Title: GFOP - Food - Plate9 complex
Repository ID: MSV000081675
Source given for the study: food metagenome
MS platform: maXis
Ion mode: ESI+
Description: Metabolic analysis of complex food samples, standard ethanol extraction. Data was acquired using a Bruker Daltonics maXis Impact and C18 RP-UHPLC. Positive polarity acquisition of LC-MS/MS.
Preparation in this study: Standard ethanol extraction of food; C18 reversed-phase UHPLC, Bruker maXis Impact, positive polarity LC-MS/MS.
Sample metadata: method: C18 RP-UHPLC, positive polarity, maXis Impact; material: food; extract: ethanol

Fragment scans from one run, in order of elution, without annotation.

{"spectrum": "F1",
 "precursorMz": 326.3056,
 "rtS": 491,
 "ions": {"83.085": 232, "93.068": 159, "95.086": 167, "109.101": 170, "121.101": 315, "135.115": 372, "247.241": 153, "308.295": 999, "309.280": 671, "326.305": 222}}

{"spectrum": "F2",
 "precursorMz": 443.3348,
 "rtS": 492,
 "ions": {"175.012": 45, "231.077": 176, "287.137": 51, "317.181": 111, "335.191": 148, "443.336": 999}}

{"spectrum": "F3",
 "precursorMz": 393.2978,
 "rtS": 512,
 "ions": {"95.049": 60, "140.143": 778, "141.146": 76, "184.072": 55, "348.292": 70, "393.297": 999}}

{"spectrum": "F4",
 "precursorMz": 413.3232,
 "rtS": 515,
 "ions": {"319.197": 43, "337.205": 318, "413.324": 999}}

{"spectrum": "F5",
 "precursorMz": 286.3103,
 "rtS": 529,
 "ions": {"102.093": 36, "115.054": 44, "116.107": 37, "130.120": 29, "135.044": 93, "143.048": 41, "171.037": 29, "201.054": 129, "256.263": 27, "284.296": 999}}

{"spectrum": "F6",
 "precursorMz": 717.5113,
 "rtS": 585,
 "ions": {"95.086": 56, "184.073": 447, "239.236": 67, "262.252": 73, "433.325": 70, "575.425": 64, "575.503": 999, "576.509": 306, "577.519": 126, "599.508": 119}}

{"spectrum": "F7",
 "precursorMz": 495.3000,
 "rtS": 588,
 "ions": {"184.075": 9, "362.192": 9, "363.204": 9, "419.260": 6, "495.300": 999}}

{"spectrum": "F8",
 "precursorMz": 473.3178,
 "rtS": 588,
 "ions": {"249.067": 196, "250.067": 21, "305.131": 508, "306.133": 89, "361.193": 999, "362.197": 279, "363.201": 31, "417.257": 214, "418.261": 57, "473.318": 39}}

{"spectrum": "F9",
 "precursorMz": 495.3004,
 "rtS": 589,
 "ions": {"492.409": 72, "495.299": 999}}

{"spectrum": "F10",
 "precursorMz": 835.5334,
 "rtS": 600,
 "ions": {"184.073": 394, "239.237": 50, "263.234": 33, "313.275": 39, "575.504": 999, "576.509": 464, "577.509": 86, "578.520": 25}}

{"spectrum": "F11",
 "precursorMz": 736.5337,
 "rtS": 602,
 "ions": {"184.073": 409, "306.284": 41, "309.300": 42, "591.574": 51, "592.499": 45, "592.573": 344, "593.579": 93, "734.563": 50, "736.536": 999}}

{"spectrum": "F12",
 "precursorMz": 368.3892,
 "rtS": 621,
 "ions": {"88.075": 18, "102.092": 16, "107.084": 15, "144.137": 232, "145.143": 17, "149.132": 12, "256.270": 13, "368.390": 999}}

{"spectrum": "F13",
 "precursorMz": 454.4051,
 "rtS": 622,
 "ions": {"91.052": 44, "95.084": 26, "117.071": 49, "131.087": 40, "134.097": 26, "187.037": 100, "190.158": 999, "191.161": 117, "452.519": 376, "454.400": 39}}

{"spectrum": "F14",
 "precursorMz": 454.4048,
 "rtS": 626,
 "ions": {"117.070": 64, "131.086": 33, "134.095": 42, "187.037": 188, "190.116": 32, "190.159": 693, "191.162": 96, "192.165": 46, "452.519": 999}}

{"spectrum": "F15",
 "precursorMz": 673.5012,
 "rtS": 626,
 "ions": {"86.096": 35, "184.071": 168, "319.222": 70, "335.223": 46, "337.234": 37, "375.253": 40, "577.514": 32, "671.484": 68, "673.502": 999}}

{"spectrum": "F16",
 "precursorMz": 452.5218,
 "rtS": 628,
 "ions": {"140.141": 119, "187.035": 259, "188.042": 60, "452.521": 999}}

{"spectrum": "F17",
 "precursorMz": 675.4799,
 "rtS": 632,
 "ions": {"184.069": 234, "363.213": 256, "364.220": 51, "420.235": 51, "672.483": 59, "673.504": 177, "675.482": 999}}

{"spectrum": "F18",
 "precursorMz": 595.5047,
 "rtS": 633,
 "ions": {"115.086": 999, "116.089": 60, "141.067": 111, "254.245": 42, "310.317": 63, "333.291": 186, "351.298": 499, "352.303": 70, "369.304": 81, "593.442": 43}}

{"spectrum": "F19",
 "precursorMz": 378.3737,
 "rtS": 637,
 "ions": {"123.114": 38, "140.140": 151, "256.264": 41, "312.327": 38, "378.374": 999}}

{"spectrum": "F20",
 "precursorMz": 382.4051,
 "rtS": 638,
 "ions": {"88.075": 9, "102.092": 6, "130.123": 7, "144.137": 8, "158.153": 12, "228.231": 5, "312.327": 249, "313.330": 54, "314.332": 6, "382.405": 999}}

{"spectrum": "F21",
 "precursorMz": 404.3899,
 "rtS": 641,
 "ions": {"121.099": 40, "123.117": 39, "140.144": 232, "141.147": 33, "166.125": 43, "404.387": 999}}

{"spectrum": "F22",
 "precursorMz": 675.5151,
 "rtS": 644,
 "ions": {"109.104": 48, "132.101": 52, "184.072": 149, "321.243": 141, "377.266": 121, "395.279": 51, "673.501": 67, "675.517": 999}}

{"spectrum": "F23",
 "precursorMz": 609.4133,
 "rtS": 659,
 "ions": {"236.235": 444, "237.240": 136, "250.255": 74, "254.246": 131, "409.281": 67, "447.292": 71, "606.441": 82, "606.487": 125, "607.487": 81, "609.411": 999}}

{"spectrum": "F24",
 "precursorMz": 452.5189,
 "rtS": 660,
 "ions": {"187.038": 156, "452.520": 999}}

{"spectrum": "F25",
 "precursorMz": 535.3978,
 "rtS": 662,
 "ions": {"243.158": 77, "262.252": 218, "263.255": 83, "271.193": 58, "280.263": 93, "282.281": 136, "285.205": 70, "397.330": 103, "425.366": 117, "535.396": 999}}

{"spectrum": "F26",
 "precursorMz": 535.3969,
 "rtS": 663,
 "ions": {"262.251": 194, "263.256": 57, "271.187": 77, "282.277": 69, "285.207": 96, "299.221": 54, "313.241": 51, "425.362": 160, "426.369": 57, "535.398": 999}}

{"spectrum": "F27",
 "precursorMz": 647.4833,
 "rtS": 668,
 "ions": {"264.268": 41, "293.207": 57, "321.241": 100, "327.253": 57, "355.283": 69, "381.290": 33, "447.312": 35, "559.432": 76, "645.468": 107, "647.487": 999}}

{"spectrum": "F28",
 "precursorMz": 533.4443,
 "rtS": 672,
 "ions": {"282.277": 25, "531.390": 22, "531.485": 87, "533.445": 999}}

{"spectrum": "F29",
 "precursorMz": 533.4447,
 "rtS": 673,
 "ions": {"282.282": 31, "531.361": 33, "531.390": 45, "531.491": 72, "533.444": 999}}

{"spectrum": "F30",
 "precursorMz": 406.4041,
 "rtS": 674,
 "ions": {"81.072": 47, "123.115": 70, "140.144": 81, "340.358": 65, "406.403": 999}}

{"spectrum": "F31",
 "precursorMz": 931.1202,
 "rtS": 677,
 "ions": {"87.043": 41, "175.133": 37, "417.241": 39, "475.290": 77, "533.322": 37, "591.376": 62, "650.416": 35, "707.449": 53, "928.648": 39, "931.122": 999}}

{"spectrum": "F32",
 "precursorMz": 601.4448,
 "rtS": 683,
 "ions": {"155.140": 67, "299.219": 154, "300.223": 43, "321.199": 80, "407.320": 69, "408.316": 57, "429.296": 52, "491.413": 100, "513.389": 65, "601.447": 999}}

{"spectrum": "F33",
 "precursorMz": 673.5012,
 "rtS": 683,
 "ions": {"291.188": 49, "293.208": 40, "319.226": 109, "355.286": 51, "379.284": 53, "383.317": 45, "417.264": 38, "585.447": 63, "587.471": 46, "673.504": 999}}

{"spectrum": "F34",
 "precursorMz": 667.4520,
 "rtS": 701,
 "ions": {"355.290": 110, "383.313": 146, "397.295": 135, "496.333": 58, "565.485": 149, "566.480": 50, "667.450": 999}}

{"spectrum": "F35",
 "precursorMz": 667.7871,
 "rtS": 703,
 "ions": {"381.299": 41, "438.289": 45, "496.327": 46, "621.393": 43, "667.788": 999}}

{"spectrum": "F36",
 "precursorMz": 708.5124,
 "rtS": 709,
 "ions": {"439.205": 91, "495.267": 637, "496.271": 207, "551.329": 899, "552.332": 335, "607.391": 999, "608.394": 440, "663.453": 915, "664.457": 453, "665.463": 90}}

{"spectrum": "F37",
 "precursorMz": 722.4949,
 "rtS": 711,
 "ions": {"495.268": 274, "496.263": 58, "551.329": 238, "552.325": 118, "607.393": 322, "608.393": 119, "663.455": 184, "664.459": 122, "685.436": 999, "686.445": 281}}

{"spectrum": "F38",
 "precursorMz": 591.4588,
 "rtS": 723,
 "ions": {"254.252": 57, "310.316": 87, "327.255": 59, "349.234": 54, "453.393": 63, "481.425": 91, "589.374": 104, "589.425": 87, "589.486": 123, "591.461": 999}}

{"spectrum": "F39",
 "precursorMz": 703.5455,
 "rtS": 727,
 "ions": {"108.083": 36, "293.207": 115, "321.242": 93, "447.310": 73, "587.465": 64, "588.465": 53, "701.535": 290, "703.549": 999}}

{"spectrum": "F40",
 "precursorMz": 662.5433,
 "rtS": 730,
 "ions": {"321.240": 384, "322.243": 78, "341.308": 101, "355.283": 47, "377.264": 105, "495.271": 67, "662.539": 999}}

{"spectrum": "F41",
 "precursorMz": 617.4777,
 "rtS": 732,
 "ions": {"264.267": 83, "475.996": 117, "477.988": 116, "540.005": 237, "558.013": 95, "617.475": 999}}

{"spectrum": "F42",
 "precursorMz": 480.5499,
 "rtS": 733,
 "ions": {"218.113": 46, "480.549": 999}}

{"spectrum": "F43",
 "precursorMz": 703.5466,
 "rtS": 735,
 "ions": {"293.207": 79, "321.239": 127, "383.317": 60, "409.332": 31, "419.275": 39, "447.307": 59, "587.463": 32, "615.495": 78, "701.527": 55, "703.548": 999}}

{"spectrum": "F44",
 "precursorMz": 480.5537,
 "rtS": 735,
 "ions": {"218.116": 70, "480.553": 999}}

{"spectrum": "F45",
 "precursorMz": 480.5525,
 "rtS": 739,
 "ions": {"478.533": 44, "480.551": 999}}

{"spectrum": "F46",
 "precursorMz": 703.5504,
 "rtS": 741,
 "ions": {"293.208": 73, "321.238": 153, "322.247": 61, "323.251": 35, "383.315": 73, "409.330": 44, "447.303": 64, "615.498": 74, "616.495": 40, "703.550": 999}}

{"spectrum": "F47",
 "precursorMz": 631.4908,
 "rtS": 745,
 "ions": {"155.139": 27, "327.255": 83, "349.237": 57, "437.363": 43, "438.366": 29, "459.346": 23, "493.424": 77, "494.423": 43, "515.410": 63, "631.492": 999}}

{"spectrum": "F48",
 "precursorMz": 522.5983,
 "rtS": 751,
 "ions": {"182.381": 37, "522.597": 999}}

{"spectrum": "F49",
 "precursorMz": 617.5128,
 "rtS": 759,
 "ions": {"540.004": 379, "558.017": 95, "617.510": 999}}

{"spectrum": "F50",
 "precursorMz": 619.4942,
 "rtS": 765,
 "ions": {"236.235": 102, "264.269": 70, "369.295": 72, "415.974": 64, "475.996": 66, "477.986": 132, "509.454": 94, "540.006": 302, "617.514": 241, "619.493": 999}}

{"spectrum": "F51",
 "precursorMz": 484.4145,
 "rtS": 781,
 "ions": {"218.117": 134, "219.120": 22, "481.555": 112, "482.526": 25, "482.557": 23, "484.413": 999}}

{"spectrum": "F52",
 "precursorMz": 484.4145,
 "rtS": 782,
 "ions": {"218.088": 11, "218.116": 132, "219.123": 57, "256.257": 11, "481.551": 146, "482.559": 39, "484.415": 999}}

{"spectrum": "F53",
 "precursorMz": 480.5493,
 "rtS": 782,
 "ions": {"218.115": 94, "219.123": 23, "228.228": 28, "256.266": 66, "480.548": 999}}

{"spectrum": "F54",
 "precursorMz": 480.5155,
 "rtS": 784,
 "ions": {"218.122": 18, "228.233": 41, "229.236": 11, "256.264": 58, "256.300": 14, "284.295": 15, "480.516": 999}}

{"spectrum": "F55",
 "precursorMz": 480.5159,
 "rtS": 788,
 "ions": {"256.262": 47, "480.516": 999}}

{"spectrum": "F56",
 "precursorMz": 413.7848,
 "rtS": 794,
 "ions": {"125.000": 181, "163.016": 308, "184.074": 93, "321.210": 195, "337.204": 211, "339.220": 999, "340.225": 115, "341.236": 128, "357.231": 402, "359.247": 157}}
